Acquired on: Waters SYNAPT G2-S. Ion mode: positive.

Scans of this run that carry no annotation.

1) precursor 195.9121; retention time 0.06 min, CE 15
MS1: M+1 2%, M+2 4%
113.965 22
122.990 23
124.949 20
131.967 33
132.881 23
137.112 100
143.162 35
154.018 45
182.781 22
192.876 28

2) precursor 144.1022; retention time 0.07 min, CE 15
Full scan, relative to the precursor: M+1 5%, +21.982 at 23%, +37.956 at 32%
105.636 46
136.930 24
144.100 100

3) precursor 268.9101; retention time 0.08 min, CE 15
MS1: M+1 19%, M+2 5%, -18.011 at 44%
111.894 81
132.903 100
143.087 44
150.913 84
150.926 47
166.929 65
167.915 47
172.861 53
190.894 56
210.877 86
218.250 53
223.888 58
228.890 53
257.161 98

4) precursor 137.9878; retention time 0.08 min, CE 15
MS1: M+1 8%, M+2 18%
138.055 100

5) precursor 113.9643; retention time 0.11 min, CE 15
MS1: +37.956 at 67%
113.824 100

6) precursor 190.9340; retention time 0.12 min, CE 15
122.098 64
130.988 100
132.904 36
135.042 41
146.894 76
148.061 34
150.920 30
152.904 40
157.001 62
174.861 38

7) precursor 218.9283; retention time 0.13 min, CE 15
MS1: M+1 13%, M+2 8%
118.923 47
120.952 69
133.912 66
136.930 75
150.033 44
150.917 47
151.923 44
157.922 100
174.056 81

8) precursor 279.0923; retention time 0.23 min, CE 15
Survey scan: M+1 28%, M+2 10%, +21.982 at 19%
129.070 30
133.911 49
149.906 36
150.916 65
151.924 100
154.077 55
155.008 25
168.918 39
170.082 34
197.914 25
201.043 29
202.052 32
213.929 44
222.885 24

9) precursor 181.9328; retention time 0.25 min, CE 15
121.011 81
124.053 31
132.900 44
147.163 41
150.139 100
152.991 67
171.015 46
179.060 60

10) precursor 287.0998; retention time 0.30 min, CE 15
173.078 10
186.199 9
192.872 14
209.873 100
210.875 38
210.881 19
212.873 21
221.793 17
227.886 9
227.892 11
236.767 12
238.005 10
245.907 9
268.909 10

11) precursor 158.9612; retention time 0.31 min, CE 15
115.051 39
115.058 100
117.962 41
131.086 40
143.076 57

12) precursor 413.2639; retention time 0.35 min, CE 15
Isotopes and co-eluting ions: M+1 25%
189.015 40
191.862 39
207.883 100
218.796 40
235.879 38
236.837 33
249.795 38
249.833 33
278.797 47
290.310 43
331.782 34
336.748 40
339.823 38
340.754 55

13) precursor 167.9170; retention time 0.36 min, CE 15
104.073 100

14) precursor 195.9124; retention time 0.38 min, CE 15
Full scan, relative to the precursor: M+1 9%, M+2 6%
100.025 69
114.125 66
135.042 74
136.933 100
138.950 71
138.962 62
140.042 100
146.173 78
154.903 66
161.139 81
164.105 59
169.098 66
169.941 69
183.931 62

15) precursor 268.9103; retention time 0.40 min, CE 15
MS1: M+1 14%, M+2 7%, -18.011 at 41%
109.120 27
144.944 33
153.063 39
156.889 45
157.887 61
168.926 95
172.899 30
179.059 30
192.914 100
196.819 35
206.825 30
209.871 44
210.881 74
212.884 35

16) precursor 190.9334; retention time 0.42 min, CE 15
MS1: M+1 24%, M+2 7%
119.338 100

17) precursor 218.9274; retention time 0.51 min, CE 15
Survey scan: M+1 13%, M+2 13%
106.105 43
118.919 28
121.083 100
124.893 37
136.931 28
142.993 39
164.063 59
166.208 39
166.933 43
175.947 54
178.108 35
183.073 28
193.034 37
210.827 52

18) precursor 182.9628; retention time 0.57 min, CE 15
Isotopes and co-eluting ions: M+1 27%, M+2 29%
102.942 42
108.960 52
120.983 27
126.971 77
126.975 54
127.973 38
136.034 31
138.163 42
139.968 31
140.086 44
143.969 26
149.062 100
152.071 29
156.084 52

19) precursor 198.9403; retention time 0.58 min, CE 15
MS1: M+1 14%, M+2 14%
108.962 100
109.963 10
110.961 11
110.978 11
112.923 7
116.068 9
126.971 11
128.970 17
138.973 11
140.918 14
151.033 11
151.958 10
154.969 31
172.976 9

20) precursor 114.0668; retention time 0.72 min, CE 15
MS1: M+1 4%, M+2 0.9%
113.877 20
114.013 12
114.068 100

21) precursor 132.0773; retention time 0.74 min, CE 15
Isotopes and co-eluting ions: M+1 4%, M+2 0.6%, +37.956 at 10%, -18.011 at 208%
103.055 100

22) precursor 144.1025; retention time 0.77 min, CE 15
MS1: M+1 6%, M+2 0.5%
102.056 3
144.102 100

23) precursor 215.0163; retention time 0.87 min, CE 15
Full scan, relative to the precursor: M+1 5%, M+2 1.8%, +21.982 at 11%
106.066 60
112.075 49
117.071 56
118.920 55
126.090 58
130.098 57
136.933 100
137.084 55
138.056 47
144.103 85
170.079 60
175.149 58
186.109 43
203.029 74

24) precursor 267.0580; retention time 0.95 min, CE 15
110.072 41
110.088 31
124.994 28
126.972 26
127.040 37
134.086 27
138.065 29
146.096 28
164.082 31
164.111 38
174.872 27
180.087 100
206.982 33
225.109 38

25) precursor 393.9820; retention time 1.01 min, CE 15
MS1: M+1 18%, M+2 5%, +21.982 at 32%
114.067 100
114.950 63
129.970 91
131.949 72
139.956 69
141.020 52
145.967 65
155.953 78
162.038 65
215.017 69
237.857 52
240.989 54
298.915 52
310.343 54

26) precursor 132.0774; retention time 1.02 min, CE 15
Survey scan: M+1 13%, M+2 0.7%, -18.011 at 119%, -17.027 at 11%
105.071 100

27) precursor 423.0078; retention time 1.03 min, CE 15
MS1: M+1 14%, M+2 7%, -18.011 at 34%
100.989 30
112.023 45
124.990 100
129.052 28
134.979 31
168.979 59
168.984 47
210.931 29
227.018 26
238.093 28
248.979 26
251.136 26
267.038 26
308.018 31

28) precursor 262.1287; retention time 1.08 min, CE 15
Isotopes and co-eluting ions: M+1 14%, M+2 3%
108.995 34
113.940 100
123.044 19
129.067 26
133.074 29
135.985 22
144.102 47
145.109 44
155.058 35
175.062 20
194.048 21
204.073 28
245.127 26
262.132 22

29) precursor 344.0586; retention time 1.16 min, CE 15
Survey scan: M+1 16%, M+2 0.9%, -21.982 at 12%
118.924 65
124.969 40
136.932 60
140.993 77
150.094 100
152.071 49
154.998 68
167.090 63
200.039 41
217.910 45
224.063 44
238.888 48
243.021 43
344.057 60

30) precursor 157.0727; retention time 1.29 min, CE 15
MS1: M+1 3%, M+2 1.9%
100.076 35
116.975 100
117.061 47
130.064 37
138.127 53
142.085 37

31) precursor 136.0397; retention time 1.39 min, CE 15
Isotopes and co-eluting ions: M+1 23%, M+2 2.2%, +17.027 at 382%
110.034 56
112.040 74
121.044 38
121.540 100

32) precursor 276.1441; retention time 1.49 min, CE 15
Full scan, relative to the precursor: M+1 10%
115.039 58
128.973 61
130.050 100
132.905 76
136.933 89
137.074 63
148.968 60
154.944 53
171.036 98
176.078 82
181.066 53
201.049 67
234.991 98
276.142 58

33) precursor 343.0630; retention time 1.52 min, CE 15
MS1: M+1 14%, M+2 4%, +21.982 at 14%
114.976 28
115.970 33
140.114 29
163.038 32
166.085 100
167.031 31
169.101 67
199.021 37
202.856 36
206.816 30
210.963 31
245.122 33
264.295 29
283.337 42

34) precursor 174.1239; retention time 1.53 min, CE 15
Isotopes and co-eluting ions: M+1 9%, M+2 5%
104.050 43
112.991 54
118.014 63
118.921 66
130.065 74
131.068 100
132.048 77
132.079 77
133.053 86
135.094 49
138.952 43
147.045 46
148.072 46

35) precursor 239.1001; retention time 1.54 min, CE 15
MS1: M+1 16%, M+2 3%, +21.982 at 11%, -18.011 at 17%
111.894 52
115.021 79
116.048 53
116.052 54
128.106 89
148.076 51
152.906 66
155.950 80
159.072 85
175.092 69
179.056 56
183.888 67
196.111 54
239.100 100

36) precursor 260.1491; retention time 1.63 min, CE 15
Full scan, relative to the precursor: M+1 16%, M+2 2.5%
112.017 44
114.066 100
144.103 48
146.030 30
150.067 42
161.087 31
163.979 67
164.973 38
167.057 34
171.016 40
174.076 29
203.003 32
205.005 35
220.008 49

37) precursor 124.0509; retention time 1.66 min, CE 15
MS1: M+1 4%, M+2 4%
106.518 100

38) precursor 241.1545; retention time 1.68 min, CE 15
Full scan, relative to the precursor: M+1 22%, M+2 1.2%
107.058 7
116.050 9
121.983 6
126.033 8
147.987 9
155.031 8
158.071 8
168.121 6
179.053 7
196.095 18
197.168 13
198.059 6
220.165 9
241.153 100

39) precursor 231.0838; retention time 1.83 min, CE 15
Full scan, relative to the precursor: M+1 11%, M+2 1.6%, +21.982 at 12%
110.061 53
120.083 56
128.063 53
131.073 47
132.045 53
132.072 57
149.011 61
151.063 47
154.066 52
167.073 58
172.074 49
184.074 100
184.094 65
184.101 69

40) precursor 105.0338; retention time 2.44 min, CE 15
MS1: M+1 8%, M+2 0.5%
105.034 100

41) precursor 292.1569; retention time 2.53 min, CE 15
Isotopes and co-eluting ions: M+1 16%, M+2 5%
103.058 38
109.066 25
109.081 19
121.085 14
130.085 29
135.044 21
139.989 32
144.101 20
147.044 17
153.055 15
190.064 17
211.789 20
279.019 16
292.161 100

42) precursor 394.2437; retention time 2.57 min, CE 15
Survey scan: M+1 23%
171.084 10
173.060 11
178.085 11
186.063 10
188.079 12
200.001 14
202.083 16
219.062 25
219.099 21
221.078 14
259.084 100
260.085 23
260.090 17
375.127 10

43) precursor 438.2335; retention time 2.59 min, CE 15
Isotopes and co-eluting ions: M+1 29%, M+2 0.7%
119.049 16
122.061 8
137.060 100
138.063 20
141.068 10
144.044 16
173.090 9
176.999 10
217.087 9
250.065 9
262.149 8
263.126 9
266.108 12
415.146 10

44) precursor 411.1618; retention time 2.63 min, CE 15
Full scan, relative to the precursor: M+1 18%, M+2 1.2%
127.009 4
153.023 8
235.130 100
236.133 13
241.073 7
241.080 5
411.164 8

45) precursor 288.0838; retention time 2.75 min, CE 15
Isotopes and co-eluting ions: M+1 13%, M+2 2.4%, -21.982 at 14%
107.085 44
115.057 72
122.895 53
137.057 63
144.081 58
147.001 48
147.984 42
156.079 42
160.895 43
163.054 43
170.062 100
268.218 58
274.308 43
288.086 45

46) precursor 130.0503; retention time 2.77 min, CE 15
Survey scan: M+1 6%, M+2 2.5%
128.063 100

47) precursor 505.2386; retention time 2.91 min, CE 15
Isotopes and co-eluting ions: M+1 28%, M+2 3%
143.040 12
146.097 11
149.064 8
179.934 17
208.110 9
222.140 11
236.032 16
243.041 9
301.030 9
312.192 9
330.166 9
388.068 9
459.095 10
505.237 100

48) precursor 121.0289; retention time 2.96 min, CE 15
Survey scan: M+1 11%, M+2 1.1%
100.827 100

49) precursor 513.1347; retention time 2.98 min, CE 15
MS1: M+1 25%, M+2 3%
204.065 40
238.143 35
300.118 33
323.104 35
331.136 33
337.065 100
337.088 40
337.099 85
338.101 35
381.015 32
381.148 32
414.803 38
449.177 48
474.161 33

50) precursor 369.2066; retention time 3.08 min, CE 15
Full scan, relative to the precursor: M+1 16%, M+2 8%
117.068 4
118.039 3
146.073 5
158.085 4
169.873 3
186.221 5
199.042 3
204.018 3
208.924 4
238.061 3
283.959 3
291.191 8
332.083 6
369.208 100

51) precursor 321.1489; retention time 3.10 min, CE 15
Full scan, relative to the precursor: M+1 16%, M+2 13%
112.988 40
115.053 43
121.979 37
135.997 35
136.075 75
171.047 36
185.063 41
185.098 61
196.972 35
226.108 100
227.107 56
250.098 40
308.248 48
321.145 35

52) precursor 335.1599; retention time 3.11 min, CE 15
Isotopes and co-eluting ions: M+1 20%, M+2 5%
109.105 46
112.990 73
125.023 100
130.066 68
173.117 52
175.092 62
177.880 66
190.119 52
190.124 57
214.061 55
215.922 51
229.078 51
242.025 56
274.881 70

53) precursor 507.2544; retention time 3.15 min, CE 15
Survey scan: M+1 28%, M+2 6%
108.875 3
173.129 2
185.041 13
187.049 3
195.891 3
200.061 2
228.026 2
238.248 2
288.885 4
292.350 3
462.137 3
462.754 3
472.977 2
507.256 100

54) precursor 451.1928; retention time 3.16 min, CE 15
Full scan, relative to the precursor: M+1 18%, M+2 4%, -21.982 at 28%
129.067 20
151.076 19
163.944 87
164.003 18
187.073 18
201.132 20
257.130 31
275.159 100
275.167 42
277.177 31
306.936 20
375.955 19
391.019 19
451.191 25

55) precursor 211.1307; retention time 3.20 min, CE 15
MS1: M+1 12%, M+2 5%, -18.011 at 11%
109.066 50
111.044 66
113.964 77
117.011 64
117.071 59
124.007 48
126.038 59
137.007 66
146.068 59
170.060 100
175.145 64
175.981 66
195.038 57
196.084 48

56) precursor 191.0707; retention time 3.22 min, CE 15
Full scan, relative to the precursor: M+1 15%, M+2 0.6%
102.048 25
105.034 63
105.070 17
117.035 46
119.048 80
129.069 18
131.050 29
132.058 55
133.029 100
145.028 18
147.045 57
148.051 56
163.075 44
191.068 60

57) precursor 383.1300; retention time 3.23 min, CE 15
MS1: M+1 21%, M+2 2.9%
143.073 15
163.124 14
191.104 39
207.064 100
207.098 31
207.104 21
208.102 19
209.114 68
209.119 36
220.059 18
307.000 15
314.151 24
337.118 14
365.196 20

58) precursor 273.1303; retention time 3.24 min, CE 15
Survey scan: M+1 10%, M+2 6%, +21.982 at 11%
107.049 45
142.067 42
143.079 43
148.026 40
157.070 42
159.082 67
191.983 100
193.933 41
198.065 45
211.111 50
229.098 44
231.063 40
240.117 47
248.834 65

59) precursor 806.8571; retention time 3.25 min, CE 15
164.074 34
269.017 37
306.972 34
311.145 32
486.150 47
496.294 39
577.656 36
664.486 45
665.625 45
759.689 53
760.028 100
760.145 35
760.229 54
760.362 47

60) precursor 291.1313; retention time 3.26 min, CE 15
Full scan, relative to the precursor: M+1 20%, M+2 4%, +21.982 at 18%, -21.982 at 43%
117.068 57
134.075 83
135.013 65
145.064 57
149.067 71
158.099 68
174.002 63
175.984 60
179.030 54
219.054 62
230.095 92
233.131 100
245.085 75
273.997 63

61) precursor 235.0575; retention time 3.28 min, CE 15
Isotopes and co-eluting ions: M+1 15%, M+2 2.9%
107.063 46
117.057 39
121.068 75
132.906 71
133.912 98
134.903 39
135.064 36
149.906 100
150.092 51
161.028 49
166.922 35
181.092 36
206.824 57
233.041 42

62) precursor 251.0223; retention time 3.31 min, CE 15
105.069 32
132.904 78
137.975 37
146.059 28
148.076 44
149.904 47
149.908 38
150.915 94
151.921 44
155.088 33
206.153 100
207.161 33
221.963 33
234.149 35

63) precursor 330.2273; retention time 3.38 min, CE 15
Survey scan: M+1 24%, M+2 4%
102.923 40
115.056 77
134.104 41
138.091 40
141.127 43
151.077 59
167.945 44
169.064 55
181.875 43
209.098 67
241.165 50
272.074 45
286.793 40
330.224 100

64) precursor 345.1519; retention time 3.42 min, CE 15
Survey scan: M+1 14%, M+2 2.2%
115.057 36
139.093 22
142.010 28
158.074 22
163.944 26
169.033 22
186.983 22
188.038 22
201.100 24
221.007 38
252.923 27
262.123 22
345.147 49
345.157 100

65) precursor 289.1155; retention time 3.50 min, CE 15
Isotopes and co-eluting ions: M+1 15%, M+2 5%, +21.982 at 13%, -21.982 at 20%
105.071 100
143.036 58
147.022 58
158.977 81
161.025 71
167.084 59
186.998 58
202.013 78
207.864 63
209.034 75
211.147 68
226.964 61
247.077 61
249.062 90

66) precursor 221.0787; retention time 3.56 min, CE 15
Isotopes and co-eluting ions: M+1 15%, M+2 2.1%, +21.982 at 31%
109.064 58
109.971 100
122.949 57
125.071 53
135.068 53
151.917 78
161.089 76
174.021 51
175.040 53
177.137 51
180.962 55
191.079 47
197.062 59
203.120 80

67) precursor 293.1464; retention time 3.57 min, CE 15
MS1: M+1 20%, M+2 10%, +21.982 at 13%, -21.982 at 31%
105.071 54
118.076 49
145.088 43
147.982 43
150.040 41
152.061 44
157.066 46
172.082 54
177.023 42
177.126 52
212.080 60
215.104 46
220.122 41
293.148 100

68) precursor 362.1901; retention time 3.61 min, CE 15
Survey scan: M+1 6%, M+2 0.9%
131.088 53
150.135 45
156.828 46
163.927 66
164.801 41
177.104 41
196.018 62
213.104 49
215.001 60
269.195 43
296.950 43
301.141 45
304.145 68
362.194 100

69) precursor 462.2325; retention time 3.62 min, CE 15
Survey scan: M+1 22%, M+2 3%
125.166 21
149.995 15
160.992 14
165.053 14
202.832 17
246.106 15
261.072 13
286.197 17
306.725 17
327.314 14
365.981 31
448.297 18
462.227 60
462.237 100

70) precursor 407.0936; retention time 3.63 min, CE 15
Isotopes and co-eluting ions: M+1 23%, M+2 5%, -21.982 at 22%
105.067 74
110.976 55
129.072 49
141.073 100
149.005 54
166.934 51
175.174 54
192.106 51
206.084 81
215.959 60
233.125 65
260.966 58
288.076 52
289.057 60

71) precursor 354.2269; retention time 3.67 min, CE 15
128.070 100
136.992 46
147.985 49
170.060 69
211.062 54
225.974 55
239.053 75
245.069 51
250.156 55
251.120 54
255.016 75
289.057 66
290.171 75
292.186 60

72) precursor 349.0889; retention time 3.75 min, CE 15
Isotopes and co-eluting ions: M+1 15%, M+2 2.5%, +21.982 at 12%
106.023 59
117.069 72
120.870 61
128.032 57
173.786 77
174.001 100
255.313 67
263.750 58
264.126 61
270.193 100
295.315 67
313.102 59
335.315 64
339.750 97

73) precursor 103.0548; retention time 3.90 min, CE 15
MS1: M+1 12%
103.056 100

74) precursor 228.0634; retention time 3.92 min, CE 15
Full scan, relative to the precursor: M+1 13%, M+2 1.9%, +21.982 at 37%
115.056 81
115.065 80
130.067 39
139.053 40
155.088 41
163.020 38
174.093 48
187.008 100
189.011 55
189.054 46
190.083 64
191.003 42
203.104 46
212.120 45

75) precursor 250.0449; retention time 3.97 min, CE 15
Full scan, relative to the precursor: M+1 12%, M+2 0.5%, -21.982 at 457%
107.016 18
127.059 16
131.074 17
132.905 83
133.906 20
137.060 49
138.917 18
149.908 100
150.915 37
161.063 18
167.917 61
167.923 16
177.127 24
190.930 33

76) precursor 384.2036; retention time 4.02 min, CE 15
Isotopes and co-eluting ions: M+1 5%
123.120 14
139.886 13
210.766 15
232.158 15
235.207 14
266.820 20
321.875 14
321.931 17
329.865 15
332.957 13
350.964 21
351.043 16
384.200 62
384.208 100

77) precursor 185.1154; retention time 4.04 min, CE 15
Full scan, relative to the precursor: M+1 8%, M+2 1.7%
100.934 100
117.074 60
119.070 54
142.080 64
144.083 82
147.081 71
168.927 68

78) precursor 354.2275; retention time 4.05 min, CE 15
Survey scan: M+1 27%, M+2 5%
105.071 54
125.071 51
133.102 100
134.096 45
161.132 63
209.055 61
219.899 48
223.094 58
251.269 69
263.708 79
275.023 64
294.961 48
307.869 48
325.099 46

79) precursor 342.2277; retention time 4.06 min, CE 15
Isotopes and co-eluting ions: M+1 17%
105.072 37
117.071 100
122.105 39
124.114 43
134.028 40
142.079 46
144.102 43
169.087 81
197.077 38
199.179 52
201.092 41
251.070 43
268.128 42
306.800 41

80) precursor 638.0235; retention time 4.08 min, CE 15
116.071 39
145.058 47
175.120 62
183.149 34
186.088 53
196.072 35
214.077 38
214.085 57
285.157 76
486.303 43
525.743 39
543.323 100
613.371 60
632.018 46

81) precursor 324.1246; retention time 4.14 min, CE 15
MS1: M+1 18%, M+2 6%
129.069 24
158.061 28
165.023 22
165.092 34
177.069 31
177.868 25
194.877 22
206.165 36
209.872 100
209.878 30
210.883 38
227.884 40
239.843 23
253.197 22

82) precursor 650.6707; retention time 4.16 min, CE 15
123.164 72
257.171 50
262.041 55
334.354 62
386.436 59
399.211 53
476.958 100
497.595 53
593.793 53
636.344 49
637.996 65
639.337 65
641.000 47
645.331 65

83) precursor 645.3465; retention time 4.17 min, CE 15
257.210 49
380.990 31
424.235 38
425.092 31
448.265 30
481.100 44
529.975 34
530.024 52
537.058 36
544.315 38
576.362 30
609.329 73
645.342 100
645.355 48

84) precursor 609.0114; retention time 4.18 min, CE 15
166.092 100
186.980 86
230.031 70
247.043 61
353.146 70
399.118 73
445.223 70
458.693 75
461.191 75
468.125 89
470.019 73
554.231 66
565.195 64
567.856 66

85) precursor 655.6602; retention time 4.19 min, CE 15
194.128 52
229.033 48
313.043 52
313.944 59
365.664 56
369.153 52
391.130 70
391.333 62
449.057 62
468.074 64
498.277 48
578.957 80
645.990 65
650.330 100

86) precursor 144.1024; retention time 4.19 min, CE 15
104.911 67
115.056 100
117.059 75
118.986 58
128.058 91
144.099 67

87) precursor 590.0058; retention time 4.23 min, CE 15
139.048 47
159.115 100
211.157 67
227.060 43
273.933 46
278.246 62
300.197 44
356.057 68
372.023 42
413.089 47
417.466 58
486.751 42
506.806 59
550.795 43

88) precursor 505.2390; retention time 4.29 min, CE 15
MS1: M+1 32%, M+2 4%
139.086 3
185.042 19
316.057 8
331.080 10
331.092 4
331.154 4
333.134 3
343.183 8
343.192 7
344.191 5
364.437 3
399.715 5
440.822 3
505.240 100

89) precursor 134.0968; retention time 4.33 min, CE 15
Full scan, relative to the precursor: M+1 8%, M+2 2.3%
111.728 100

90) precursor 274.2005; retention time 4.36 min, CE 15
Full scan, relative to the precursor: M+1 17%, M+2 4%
132.905 49
133.913 33
144.101 100
148.069 35
148.907 57
150.917 43
160.052 46
165.073 37
170.977 41
188.009 40
189.054 36
189.094 40
199.111 47
219.277 52

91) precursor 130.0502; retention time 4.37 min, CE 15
103.056 100
104.059 9
128.047 7
